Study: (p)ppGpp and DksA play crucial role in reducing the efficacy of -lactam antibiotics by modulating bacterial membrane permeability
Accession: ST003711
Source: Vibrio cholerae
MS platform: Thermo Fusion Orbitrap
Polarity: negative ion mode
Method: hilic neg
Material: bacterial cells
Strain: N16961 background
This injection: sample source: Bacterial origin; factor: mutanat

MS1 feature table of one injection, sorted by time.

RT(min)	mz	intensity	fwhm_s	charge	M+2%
2.95	372.9884	6.0e3	11	-	-
2.98	199.1704	3.9e4	185	-	-
2.98	152.0352	3.4e4	200	-	-
2.98	241.2174	2.9e4	170	-	-
2.98	191.1077	1.7e4	151	-	-
2.98	116.9723	1.6e4	12	-	-
2.98	375.1312	1.4e4	30	-	-
2.98	244.9824	1.2e4	41	-	-
2.98	109.0406	1.2e4	215	-	-
2.98	417.2510	9.3e3	62	-	-
2.98	96.0089	9.1e3	129	-	-
2.98	293.0032	8.5e3	14	-	-
2.98	139.9754	8.3e3	90	-	-
2.98	111.0329	7.9e3	14	-	-
2.98	168.8575	7.8e3	16	-	-
2.98	95.0249	7.7e3	39	-	-
2.98	127.0511	7.6e3	9	-	-
2.98	348.9253	7.0e3	25	-	-
2.98	102.0559	6.2e3	7	-	-
2.98	468.2475	6.0e3	14	-	-
2.98	296.1003	5.7e3	11	-	-
2.98	127.0147	4.7e3	14	-	-
2.98	136.0403	4.6e3	12	-	-
3.01	157.1233	5.5e4	197	1	-
3.01	152.9862	4.1e4	9	-	-
3.01	242.9854	3.9e4	74	-	-
3.01	141.9237	2.7e4	142	-	-
3.01	194.9969	1.7e4	9	-	-
3.01	155.0461	1.4e4	16	-	-
3.01	482.5594	1.3e4	7	-	-
3.01	126.0171	1.3e4	43	-	-
3.01	212.0752	9.5e3	48	-	-
3.01	663.3032	7.7e3	7	-	-
3.01	182.0319	7.3e3	9	-	-
3.01	220.0827	7.0e3	14	-	-
3.01	121.9438	6.8e3	7	-	-
3.04	135.8947	4.0e4	9	-	-
3.04	293.0660	3.3e4	21	-	-
3.04	287.1251	3.1e4	11	-	-
3.04	411.1079	3.0e4	16	1	31
3.04	266.8818	1.9e4	30	-	-
3.04	295.0630	1.1e4	11	-	-
3.04	261.0020	9.5e3	14	-	-
3.04	340.2035	9.3e3	16	-	-
3.04	139.0011	9.2e3	25	-	-
3.04	410.2219	7.7e3	14	-	-
3.04	196.0727	7.4e3	9	-	-
3.04	387.2755	7.1e3	90	-	-
3.04	717.4720	6.5e3	16	-	-
3.04	207.1391	5.7e3	39	-	-
3.04	243.0063	4.9e3	11	-	-
3.04	206.1631	4.9e3	12	-	-
3.04	558.4897	4.6e3	16	-	-
3.07	117.0343	4.9e4	12	-	-
3.07	117.0031	3.0e4	7	-	-
3.07	154.9751	2.6e4	18	-	-
3.07	252.9524	2.5e4	27	-	-
3.07	264.8846	2.3e4	30	-	-
3.07	117.3557	1.5e4	21	-	-
3.07	116.6829	1.0e4	27	-	-
3.07	435.1524	8.5e3	19	-	-
3.07	250.9078	6.5e3	23	-	-
3.07	268.8793	5.3e3	25	-	-
3.07	378.9804	4.9e3	12	-	-
3.10	300.9969	2.4e4	16	-	-
3.10	385.1004	2.4e4	30	-	-
3.10	423.0563	1.4e4	21	-	-
3.10	338.9528	1.2e4	21	-	-
3.10	227.0050	6.1e3	19	-	-
3.10	452.9128	5.5e3	12	-	-
3.10	459.0331	5.5e3	16	-	-
3.10	385.8940	5.3e3	14	-	-
3.10	219.1755	5.3e3	21	-	-
3.10	124.0014	4.7e3	18	-	-
3.12	428.9845	2.8e4	14	-	-
3.12	117.0312	2.1e4	18	-	-
3.12	294.9840	1.9e4	19	-	-
3.12	466.9403	1.8e4	16	-	-
3.12	322.8432	8.6e3	30	-	-
3.12	413.0108	7.8e3	14	-	-
3.12	117.0935	7.4e3	12	-	-
3.12	376.9087	5.2e3	11	-	-
3.15	216.9446	2.9e4	23	-	-
3.15	214.9964	2.5e4	21	-	-
3.15	502.9172	1.7e4	16	-	-
3.15	199.0224	1.5e4	18	-	-
3.15	350.9120	9.8e3	18	-	-
3.15	524.8990	7.7e3	14	-	-
3.15	562.8553	6.6e3	16	-	-
3.15	375.1162	6.5e3	18	-	-
3.15	416.7444	6.3e3	25	-	-
3.15	598.8320	6.2e3	14	-	-
3.15	316.9660	5.6e3	14	-	-
3.15	290.8612	4.8e3	16	-	-
3.18	217.9709	4.4e4	28	-	-
3.18	458.8231	4.0e4	19	-	-
3.18	332.9398	2.3e4	18	-	-
3.18	422.8644	2.0e4	21	-	-
3.18	368.9165	2.0e4	18	-	-
3.18	444.8464	1.7e4	21	-	-
3.18	200.9807	1.6e4	25	-	-
3.18	281.8552	1.5e4	19	-	-
3.18	496.7790	1.4e4	23	-	-
3.18	532.7558	1.3e4	21	-	-
3.18	542.8706	1.3e4	16	-	-
3.18	462.8179	1.2e4	19	-	-
3.18	480.8050	1.2e4	19	-	-
3.18	516.7817	1.0e4	18	-	-
3.18	404.8933	9.9e3	16	-	-
3.18	185.0067	9.6e3	21	-	-
3.18	236.9784	9.0e3	23	-	-
3.18	370.9140	9.0e3	18	-	-
3.18	614.8060	8.6e3	16	-	-
3.18	608.6858	8.6e3	18	-	-
3.18	408.8701	6.0e3	12	-	-
3.18	235.0461	5.9e3	11	-	-
3.18	600.8293	5.8e3	12	-	-
3.21	384.8905	4.5e4	19	-	-
3.21	117.0350	3.7e4	14	-	-
3.21	117.0041	3.6e4	18	-	-
3.21	460.8204	3.4e4	19	-	-
3.21	201.9969	3.3e4	30	-	-
3.21	420.8672	2.6e4	19	-	-
3.21	386.8878	2.3e4	21	-	-
3.21	330.9607	2.0e4	18	-	-
3.21	540.8733	1.9e4	18	-	-
3.21	222.9627	1.3e4	18	-	-
3.21	248.9106	9.9e3	27	-	-
3.21	191.9552	9.1e3	25	-	-
3.21	504.9147	8.1e3	11	-	-
3.21	578.8290	7.7e3	16	-	-
3.21	450.9666	7.4e3	14	-	-
3.21	272.9112	6.7e3	25	-	-
3.21	424.8620	6.7e3	16	-	-
3.21	592.7118	6.2e3	21	-	-
3.21	764.6688	6.2e3	11	-	-
3.21	237.9158	5.0e3	11	-	-
3.21	580.8270	4.9e3	9	-	-
3.21	479.7219	4.8e3	16	-	-
3.21	426.8753	4.7e3	11	-	-
3.24	304.8378	3.8e4	32	-	-
3.24	348.9137	3.7e4	19	1	-
3.24	340.8144	2.6e4	32	-	-
3.24	176.9749	2.6e4	28	-	-
3.24	442.8491	2.2e4	19	-	-
3.24	482.8025	1.2e4	18	-	-
3.24	241.8842	1.2e4	25	-	-
3.24	342.8117	1.1e4	35	-	-
3.24	536.7504	9.7e3	19	-	-
3.24	424.8440	9.0e3	16	-	-
3.24	332.9579	8.6e3	16	-	-
3.24	616.8036	8.3e3	14	-	-
3.24	666.6446	7.5e3	19	-	-
3.24	496.9889	7.5e3	27	-	-
3.24	406.8906	7.4e3	16	-	-
3.24	600.5681	7.3e3	35	-	-
3.24	682.6182	6.9e3	21	-	-
3.24	193.8156	6.4e3	21	-	-
3.24	688.7386	6.1e3	12	-	-
3.24	156.0665	5.5e3	35	-	-
3.24	554.7378	5.3e3	12	-	-
3.24	668.6419	4.8e3	11	-	-
3.24	154.8686	4.5e3	39	-	-
3.27	199.8050	4.9e4	19	-	-
3.27	302.8405	4.8e4	32	-	-
3.27	238.9367	4.8e4	21	-	-
3.27	279.8580	4.3e4	19	-	-
3.27	212.9339	2.8e4	27	-	-
3.27	288.8638	1.6e4	30	-	-
3.27	450.7057	1.6e4	32	-	-
3.27	534.7532	1.6e4	19	-	-
3.27	380.7678	1.3e4	23	-	-
3.27	498.7765	1.3e4	23	-	-
3.27	518.7790	1.2e4	21	-	-
3.27	306.8352	1.2e4	27	-	-
3.27	422.8465	1.1e4	19	-	-
3.27	406.8726	1.1e4	18	-	-
3.27	324.8405	9.7e3	28	-	-
3.27	243.8813	9.5e3	19	-	-
3.27	690.7357	8.0e3	18	-	-
3.27	364.7938	7.7e3	25	-	-
3.27	214.9310	7.4e3	28	-	-
3.27	606.6886	5.1e3	14	-	-
3.27	594.7094	4.8e3	9	-	-
3.27	326.8850	4.5e3	12	-	-
3.30	277.8610	4.4e4	18	-	-
3.30	378.7704	3.0e4	30	-	-
3.30	254.0802	2.6e4	7	-	-
3.30	286.8666	2.3e4	32	-	-
3.30	362.7964	1.7e4	27	-	-
3.30	312.8693	1.3e4	21	-	-
3.30	414.7470	1.1e4	27	-	-
3.30	256.0773	9.6e3	7	-	-
3.30	398.7730	7.5e3	27	-	-
3.30	610.6836	7.4e3	16	-	-
3.30	412.7499	7.1e3	28	-	-
3.30	336.9139	7.0e3	19	-	-
3.30	240.9349	6.7e3	19	-	-
3.30	300.1819	6.5e3	9	-	-
3.30	556.7351	6.0e3	16	-	-
3.30	572.7090	5.8e3	12	-	-
3.30	500.7743	5.5e3	11	-	-
3.30	329.8596	5.2e3	25	-	-
3.33	160.0614	2.6e4	11	-	-
3.33	338.8171	2.6e4	34	-	-
3.33	360.7992	1.4e4	34	-	-
3.33	434.7317	1.4e4	27	-	-
3.33	235.9186	1.3e4	21	-	-
3.33	510.6614	1.2e4	34	-	-
3.33	660.5243	9.0e3	21	-	-
3.33	514.6561	7.4e3	27	-	-
3.33	314.8669	6.9e3	18	-	-
3.33	322.8982	6.0e3	16	-	-
3.33	270.8927	5.1e3	19	-	-
3.33	420.7551	5.0e3	14	-	-
3.36	452.7030	2.7e4	27	-	-
3.36	376.7731	2.4e4	30	-	-
3.36	454.7003	2.1e4	25	-	-
3.36	436.7289	1.6e4	28	-	-
3.36	438.7263	1.2e4	21	-	-
3.36	508.6645	9.3e3	23	-	-
3.36	456.6978	8.7e3	19	-	-
3.36	586.5916	7.7e3	23	-	-
3.36	530.6303	6.9e3	32	-	-
3.36	296.8954	6.3e3	18	-	-
3.36	227.9368	5.4e3	14	-	-
3.36	396.1544	5.0e3	20	-	-
3.36	494.6876	4.9e3	14	-	-
3.39	358.1986	5.8e4	28	1	-
3.39	526.6355	1.7e4	25	-	-
3.39	528.6328	1.4e4	23	-	-
3.39	512.6590	1.2e4	21	-	-
3.39	196.0728	9.5e3	25	-	-
3.39	164.8393	9.2e3	50	-	-
3.39	584.5943	8.3e3	30	-	-
3.39	108.0212	8.2e3	99	-	-
3.39	604.5631	5.7e3	18	-	-
3.39	676.4980	5.4e3	16	-	-
3.39	678.4954	4.6e3	18	-	-
3.42	247.1705	4.7e4	179	-	-
3.42	602.5656	1.0e4	19	-	-
3.42	524.6383	8.8e3	27	-	-
3.45	152.9957	1.4e4	9	-	-
3.45	388.6583	7.4e3	78	-	-
3.45	416.8476	6.2e3	60	-	-
3.45	267.2332	5.5e3	19	-	-
3.45	450.9157	4.8e3	21	-	-
3.45	298.1565	4.5e3	14	-	-
3.48	488.8714	5.5e3	21	-	-
3.51	416.9362	7.4e3	23	-	-
3.51	490.8687	7.3e3	27	-	-
3.51	686.3863	5.2e3	11	-	-
3.51	341.7449	4.5e3	21	-	-
3.54	188.0928	1.3e4	7	-	-
3.54	85.0041	5.3e3	25	-	-
3.54	222.0634	4.9e3	12	-	-
3.54	185.0456	4.8e3	18	-	-
3.54	241.1810	4.7e3	34	-	-
3.57	187.0975	3.6e4	14	-	-
3.57	351.0351	1.0e4	28	-	-
3.57	268.0706	9.3e3	18	-	-
3.57	529.8197	7.9e3	14	-	-
3.57	410.2218	6.3e3	21	-	-
3.57	209.8535	5.9e3	46	-	-
3.57	173.0931	5.0e3	16	-	-
3.57	127.0147	4.7e3	32	-	-
3.60	341.0062	2.6e4	30	-	-
3.60	248.0193	2.2e4	34	-	-
3.60	266.0897	1.3e4	43	-	-
3.60	376.9829	1.1e4	27	-	-
3.60	414.9390	9.4e3	28	-	-
3.60	707.5416	9.1e3	32	-	-
3.60	215.0328	5.8e3	23	-	-
3.60	169.0869	5.3e3	28	-	-
3.63	330.0693	1.4e4	23	-	-
3.63	365.0508	1.3e4	27	-	-
3.63	343.0039	1.3e4	16	-	-
3.63	380.8894	7.7e3	147	-	-
3.63	452.9127	7.6e3	21	-	-
3.63	117.0555	5.8e3	21	-	-
3.63	565.9881	5.6e3	11	-	-
3.66	203.1037	1.7e4	35	-	-
3.66	513.1495	1.4e4	14	-	-
3.66	378.9802	7.9e3	25	-	-
3.66	633.6092	7.4e3	30	-	-
3.66	218.9469	7.1e3	41	-	-
3.66	107.0361	6.7e3	30	-	-
3.66	692.7546	6.0e3	19	-	-
3.66	93.0092	5.1e3	103	-	-
3.69	281.9335	1.8e4	32	-	-
3.69	231.1351	8.8e3	11	-	-
3.69	551.1056	7.5e3	11	-	-
3.69	182.9701	7.3e3	55	-	-
3.69	617.6351	7.1e3	25	-	-
3.69	229.1558	6.8e3	9	-	-
3.69	625.5052	4.7e3	23	-	-
3.72	256.9029	1.3e4	53	-	-
3.74	302.0663	2.0e4	14	-	-
3.74	348.0541	1.4e4	32	-	-
3.74	317.9650	1.1e4	30	-	-
3.74	373.8373	1.0e4	30	-	-
3.74	447.7698	9.4e3	30	-	-
3.74	330.8354	7.9e3	55	-	-
3.74	332.8328	7.9e3	39	-	-
3.74	483.7466	6.5e3	30	-	-
3.74	108.0214	6.3e3	48	-	-
3.74	362.9004	6.3e3	27	-	-
3.74	350.0510	5.1e3	19	-	-
3.74	250.9939	5.0e3	25	-	-
3.74	712.7233	4.9e3	12	-	-
3.74	406.7653	4.9e3	25	-	-
3.74	544.5126	4.6e3	11	-	-
3.77	234.0036	3.7e4	34	-	-
3.77	307.9362	2.1e4	32	-	-
3.77	245.9746	1.8e4	32	-	-
3.77	218.0296	1.2e4	30	-	-
3.77	309.9336	1.0e4	30	-	-
3.77	710.7260	7.9e3	25	-	-
3.77	360.9032	7.8e3	27	-	-
3.77	521.7026	7.7e3	18	-	-
3.77	523.6998	6.8e3	25	-	-
3.77	339.0476	6.6e3	27	-	-
3.77	321.9519	6.2e3	21	-	-
3.77	331.9807	5.9e3	30	-	-
3.77	407.8169	5.3e3	28	-	-
3.77	134.0188	5.1e3	18	-	-
3.77	473.2184	4.9e3	46	-	-
3.80	297.9074	5.5e4	32	1	68
3.80	259.9516	3.4e4	32	-	-
3.80	337.8786	2.6e4	32	-	-
3.80	390.6553	1.5e4	78	-	-
3.80	560.8634	1.4e4	27	-	-
3.80	180.0162	1.2e4	32	-	-
3.80	394.6501	9.2e3	76	-	-
3.80	371.8400	8.9e3	30	-	-
3.80	562.8608	8.0e3	27	-	-
3.80	708.7288	7.5e3	28	-	-
3.80	381.8689	7.3e3	19	-	-
3.80	361.7134	7.2e3	99	-	-
3.80	160.9113	6.6e3	76	-	-
3.80	559.6763	6.6e3	30	-	-
3.80	544.8894	6.5e3	25	-	-
3.80	631.6117	6.3e3	27	-	-
3.80	196.0476	6.0e3	27	-	-
3.80	126.0307	4.5e3	28	-	-
3.83	317.9102	3.3e4	32	-	-
3.83	112.8959	3.2e4	82	-	-
3.83	243.9776	2.8e4	30	-	-
3.83	181.0479	2.7e4	32	-	-
3.83	261.9486	2.4e4	30	-	-
3.83	303.9334	1.3e4	25	-	-
3.83	166.8605	1.2e4	74	-	-
3.83	283.9306	1.2e4	30	-	-
3.83	180.0594	8.9e3	51	-	-
3.83	213.0379	8.8e3	23	-	-
3.83	229.0485	8.1e3	32	-	-
3.83	285.7835	8.1e3	83	-	-
3.83	558.8663	8.0e3	28	-	-
3.83	409.8139	8.0e3	32	-	-
3.83	691.5676	7.6e3	27	-	-
3.83	709.5390	7.3e3	32	-	-
3.83	343.7421	7.2e3	99	-	-
3.83	634.7962	7.1e3	25	-	-
3.83	232.0453	7.0e3	30	-	-
3.83	408.9465	6.1e3	117	-	-
3.83	263.9458	6.1e3	14	-	-
3.83	694.7515	5.9e3	25	-	-
3.83	339.8758	5.8e3	14	-	-
3.83	169.8771	5.7e3	69	-	-
3.83	540.1686	5.1e3	28	-	-
3.83	254.9681	4.7e3	37	-	-
3.86	319.9073	3.3e4	34	-	-
3.86	225.9718	2.2e4	32	-	-
3.86	321.9044	1.2e4	32	-	-
3.86	208.0476	1.2e4	32	-	-
3.86	557.6792	7.3e3	28	-	-
3.86	705.5444	6.8e3	32	-	-
3.86	485.7437	6.6e3	30	-	-
3.86	152.0463	6.0e3	27	-	-
3.86	445.7726	5.9e3	21	-	-
3.86	433.6488	5.6e3	28	-	-
3.86	211.8506	4.8e3	27	-	-
3.89	119.9468	3.9e4	74	-	-
3.89	151.0389	2.8e4	30	-	-
3.89	208.0008	1.9e4	34	-	-
3.89	211.0014	1.8e4	9	-	-
3.89	182.0319	1.2e4	34	-	-
3.89	301.9363	1.0e4	30	-	-
3.89	444.2464	8.7e3	7	-	-
3.89	382.8865	7.3e3	122	-	-
3.89	224.9782	5.9e3	30	-	-
3.89	635.6064	5.7e3	27	-	-
3.89	147.0298	5.6e3	11	-	-
3.89	138.0420	5.3e3	20	-	-
3.89	453.2286	5.2e3	18	-	-
3.92	693.5648	7.5e3	23	-	-
3.95	301.9021	9.0e3	30	-	-
3.95	124.0402	7.3e3	142	-	-
3.95	209.9979	6.0e3	28	-	-
3.95	457.7987	4.9e3	14	-	-
